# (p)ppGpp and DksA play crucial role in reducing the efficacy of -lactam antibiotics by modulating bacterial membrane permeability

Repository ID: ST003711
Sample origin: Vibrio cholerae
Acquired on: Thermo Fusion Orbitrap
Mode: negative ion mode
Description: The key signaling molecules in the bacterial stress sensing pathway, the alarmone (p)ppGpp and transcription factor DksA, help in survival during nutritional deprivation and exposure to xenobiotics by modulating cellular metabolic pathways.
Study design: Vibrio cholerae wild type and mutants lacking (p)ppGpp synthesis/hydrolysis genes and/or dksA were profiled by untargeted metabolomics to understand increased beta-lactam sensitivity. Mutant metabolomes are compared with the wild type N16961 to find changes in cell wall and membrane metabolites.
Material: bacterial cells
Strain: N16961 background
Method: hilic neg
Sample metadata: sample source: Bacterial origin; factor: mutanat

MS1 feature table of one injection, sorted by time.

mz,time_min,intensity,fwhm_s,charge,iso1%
165.0321,2.86,1.0e4,9,-,-
116.0797,2.86,8.3e3,165,-,-
245.0781,2.86,7.5e3,9,-,-
513.6657,2.86,5.7e3,16,-,-
223.0824,2.86,5.4e3,18,-,-
163.0400,2.89,4.4e4,11,-,-
216.0990,2.89,3.7e4,7,-,-
311.0242,2.89,2.9e4,12,-,-
164.0577,2.89,2.0e4,27,-,-
467.2441,2.89,1.5e4,133,-,-
241.0120,2.89,1.3e4,12,-,-
187.0612,2.89,1.3e4,9,-,-
91.0551,2.89,1.3e4,11,-,-
313.0213,2.89,1.3e4,12,-,-
72.9929,2.89,1.3e4,18,-,-
297.2437,2.89,1.1e4,218,-,-
251.0787,2.89,1.0e4,23,-,-
158.9117,2.89,9.9e3,30,-,-
141.0920,2.89,9.3e3,50,-,-
248.1739,2.89,8.4e3,163,-,-
284.1617,2.89,6.9e3,7,-,-
203.1037,2.92,2.6e4,14,-,-
177.0921,2.92,1.2e4,152,-,-
279.2331,2.92,1.2e4,174,-,-
114.9801,2.92,1.2e4,11,-,-
500.6584,2.92,9.5e3,39,-,-
673.4635,2.92,9.0e3,32,-,-
93.0344,2.92,7.5e3,160,-,-
304.0342,2.92,6.4e3,7,-,-
132.9463,2.95,4.9e4,44,-,-
424.3069,2.95,4.4e4,7,-,-
129.0919,2.95,3.1e4,183,-,-
524.1011,2.95,2.9e4,7,-,-
98.9667,2.95,2.7e4,18,-,-
205.1598,2.95,2.7e4,129,-,-
522.1041,2.95,1.8e4,7,-,-
134.9433,2.95,1.6e4,44,-,-
269.2488,2.95,1.5e4,174,-,-
255.0889,2.95,1.1e4,32,-,-
185.1547,2.95,1.0e4,183,-,-
